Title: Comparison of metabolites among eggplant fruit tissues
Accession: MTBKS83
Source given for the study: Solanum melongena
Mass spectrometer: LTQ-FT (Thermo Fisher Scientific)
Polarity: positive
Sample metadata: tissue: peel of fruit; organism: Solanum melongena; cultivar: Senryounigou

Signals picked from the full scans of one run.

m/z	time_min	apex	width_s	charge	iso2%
169.170	44.33	1.2e3	29	-	-
338.326	44.33	1.1e3	76	-	-
1103.757	44.33	9.2e2	16	-	-
338.358	44.33	7.8e2	21	-	-
378.011	44.33	6.9e2	30	-	-
338.334	44.38	2.1e3	55	1	-
1123.762	44.38	1.6e3	61	1	-
858.558	44.42	1.4e3	16	-	-
304.641	44.42	1.3e3	124	-	-
611.288	44.42	9.3e2	46	-	-
810.896	44.42	8.9e2	40	-	-
1102.830	44.42	7.8e2	29	-	-
610.299	44.42	7.0e2	26	-	-
309.998	44.42	6.8e2	26	-	-
376.019	44.47	2.0e3	24	-	-
609.318	44.47	8.8e2	32	-	-
381.027	44.47	6.6e2	21	-	-
540.594	44.47	5.7e2	35	-	-
1125.550	44.47	5.4e2	27	-	-
700.492	44.51	1.0e3	67	-	-
685.449	44.51	8.4e2	76	-	-
552.355	44.51	6.5e2	19	-	-
685.498	44.51	6.3e2	19	-	-
727.510	44.56	1.1e3	24	-	-
744.473	44.56	7.7e2	22	-	-
117.590	44.56	5.3e2	16	-	-
609.266	44.60	1.5e3	80	-	-
704.522	44.60	1.3e3	22	-	-
760.512	44.60	1.3e3	74	-	-
249.206	44.60	6.9e2	19	-	-
1494.893	44.65	1.5e3	40	-	-
339.349	44.65	8.6e2	46	-	-
743.413	44.65	6.0e2	32	-	-
1132.613	44.69	8.1e2	58	-	-
1133.660	44.69	6.7e2	25	-	-
1119.599	44.69	5.6e2	16	-	-
376.057	44.69	4.8e2	19	-	-
1123.784	44.74	1.2e3	47	-	-
763.491	44.74	8.0e2	16	-	-
811.390	44.74	6.5e2	22	-	-
626.279	44.74	6.1e2	11	-	-
1123.593	44.78	1.4e3	19	1	-
810.942	44.78	1.3e3	95	-	-
117.589	44.78	8.6e2	60	-	-
236.178	44.78	6.4e2	33	-	-
726.507	44.83	1.6e3	46	-	-
810.326	44.83	7.6e2	115	-	-
1125.713	44.87	1.2e3	44	-	-
1120.755	44.87	1.1e3	19	-	-
569.826	44.87	7.0e2	25	-	-
540.928	44.87	6.5e2	33	-	-
728.523	44.92	1.4e3	45	-	-
701.495	44.92	8.8e2	41	-	-
747.517	44.92	6.6e2	11	-	-
569.806	44.92	5.8e2	20	-	-
709.450	44.97	6.1e2	30	-	-
1124.770	45.01	9.5e2	51	-	-
776.234	45.01	9.2e2	36	-	-
1118.647	45.06	1.2e3	65	-	-
379.044	45.06	5.3e2	45	-	-
756.578	45.06	5.2e2	14	-	-
1123.707	45.11	3.7e3	53	-	-
377.022	45.11	6.0e2	20	-	-
561.819	45.15	8.3e2	42	-	-
811.440	45.15	5.6e2	14	-	-
249.206	45.15	5.4e2	20	-	-
686.484	45.20	3.0e3	371	-	-
1123.866	45.20	9.3e2	31	-	-
376.012	45.20	6.6e2	67	-	-
117.590	45.24	7.3e2	34	-	-
1141.579	45.24	6.3e2	28	-	-
743.450	45.24	6.3e2	34	-	-
377.044	45.29	1.1e3	28	-	-
1119.556	45.29	9.3e2	42	-	-
810.393	45.29	8.4e2	151	-	-
1125.741	45.29	6.4e2	33	-	-
743.413	45.29	4.5e2	25	-	-
1133.711	45.34	1.4e3	40	-	-
634.453	45.39	7.4e2	17	-	-
810.351	45.39	5.3e2	31	-	-
1132.865	45.39	5.0e2	14	-	-
776.234	45.43	8.2e2	14	-	-
1002.602	45.48	1.3e3	23	-	-
740.457	45.48	1.3e3	37	-	-
702.526	45.48	6.4e2	26	-	-
551.330	45.48	5.8e2	23	-	-
1133.793	45.53	1.2e3	48	-	-
1132.569	45.53	7.9e2	151	-	-
1134.706	45.53	6.3e2	53	-	-
1125.557	45.53	5.6e2	34	-	-
811.464	45.53	3.7e2	20	-	-
1124.710	45.62	2.7e3	51	-	-
743.505	45.62	7.2e2	23	-	-
609.320	45.62	6.3e2	40	-	-
685.513	45.62	6.2e2	23	-	-
871.521	45.62	4.8e2	26	-	-
1102.790	45.67	1.4e3	62	-	-
376.053	45.67	7.6e2	31	-	-
686.449	45.67	7.0e2	28	-	-
1118.577	45.67	6.7e2	26	-	-
376.015	45.67	5.9e2	28	-	-
378.029	45.72	2.1e3	357	-	-
609.267	45.72	1.4e3	116	-	-
811.920	45.72	1.4e3	59	-	-
380.023	45.72	1.1e3	175	-	-
377.032	45.72	6.7e2	82	-	-
377.027	45.72	4.6e2	17	-	-
540.612	45.76	3.5e3	173	3	-
377.041	45.76	2.5e3	37	-	-
304.634	45.76	1.3e3	94	-	-
1123.432	45.76	5.0e2	20	-	-
266.232	45.81	7.5e2	20	-	-
1125.742	45.81	5.3e2	25	-	-
1101.749	45.90	2.6e3	110	-	-
1101.533	45.90	1.7e3	48	-	-
1123.593	45.90	1.6e3	85	-	-
610.260	45.90	1.0e3	182	-	-
1118.861	45.90	9.9e2	62	-	-
1118.551	45.90	8.6e2	129	-	-
743.451	45.90	7.3e2	20	-	-
378.055	45.90	6.1e2	17	-	-
559.361	45.90	5.8e2	20	-	-
378.040	45.95	3.5e3	31	-	-
378.044	45.95	1.7e3	48	-	-
1120.755	45.95	1.6e3	34	-	-
559.342	45.95	9.4e2	108	-	-
309.998	45.95	8.6e2	22	-	-
932.545	45.95	4.0e2	22	-	-
1118.777	46.00	2.8e3	65	1	-
376.019	46.00	2.0e3	84	-	-
1118.646	46.00	1.3e3	20	-	-
378.081	46.00	5.0e2	25	-	-
235.165	46.00	4.9e2	25	-	-
551.352	46.04	2.2e3	28	-	-
932.573	46.04	1.0e3	28	-	-
550.829	46.04	9.8e2	70	-	-
1133.659	46.04	9.8e2	128	-	-
1121.734	46.04	9.4e2	34	-	-
1118.599	46.04	8.5e2	42	-	-
591.474	46.04	4.3e2	23	-	-
754.555	46.09	2.7e3	53	-	-
1119.819	46.09	1.8e3	65	-	-
284.295	46.09	1.3e3	25	-	-
1123.764	46.09	1.3e3	96	-	-
1119.633	46.09	1.1e3	51	-	-
1124.596	46.09	1.1e3	45	-	-
380.026	46.09	1.1e3	28	-	-
1133.576	46.09	8.4e2	57	-	-
871.549	46.09	8.2e2	31	-	-
1133.618	46.09	7.5e2	102	-	-
1119.556	46.09	7.2e2	46	-	-
810.347	46.09	7.0e2	54	-	-
753.576	46.09	6.0e2	36	-	-
591.504	46.14	1.6e3	11	-	-
592.501	46.14	1.2e3	42	-	-
188.017	46.14	1.1e3	93	-	-
932.630	46.18	3.9e3	65	-	-
378.016	46.18	2.4e3	129	-	-
380.038	46.18	1.6e3	153	-	-
1132.656	46.18	1.1e3	158	-	-
376.012	46.18	7.6e2	49	-	-
1119.600	46.18	7.5e2	108	-	-
236.179	46.18	4.7e2	28	-	-
379.038	46.23	3.6e3	68	-	-
379.032	46.23	6.5e2	79	-	-
753.552	46.28	4.2e3	45	-	-
591.498	46.28	2.6e3	39	-	-
1146.755	46.28	1.5e3	73	1	-
1132.831	46.28	1.2e3	131	-	-
1139.523	46.28	9.6e2	53	-	-
1102.828	46.28	9.5e2	37	-	-
189.015	46.28	8.1e2	20	-	-
377.024	46.28	6.3e2	40	-	-
754.474	46.32	1.5e3	17	-	-
1119.647	46.32	9.9e2	28	-	-
1103.755	46.32	8.7e2	85	-	-
685.417	46.32	8.0e2	14	-	-
811.446	46.32	7.8e2	28	-	-
608.273	46.32	6.9e2	34	-	-
933.634	46.37	2.1e3	56	1	-
1133.791	46.37	1.2e3	37	-	-
188.017	46.37	9.9e2	99	-	-
378.050	46.37	9.0e2	77	-	-
778.538	46.37	8.7e2	36	-	-
377.033	46.37	5.9e2	35	-	-
379.024	46.37	5.3e2	23	-	-
710.484	46.42	1.3e3	85	-	-
382.029	46.42	1.2e3	65	-	-
871.524	46.42	8.3e2	25	-	-
871.503	46.42	4.6e2	25	-	-
376.019	46.47	2.1e3	65	-	-
1133.710	46.47	1.7e3	43	1	-
1101.826	46.47	1.2e3	130	-	-
1125.712	46.47	1.2e3	23	-	-
551.359	46.47	1.0e3	29	-	-
117.589	46.47	8.7e2	40	-	-
871.603	46.47	5.8e2	26	-	-
747.505	46.51	2.6e3	29	1	-
310.310	46.51	7.8e2	15	-	-
585.451	46.56	3.0e3	37	1	-
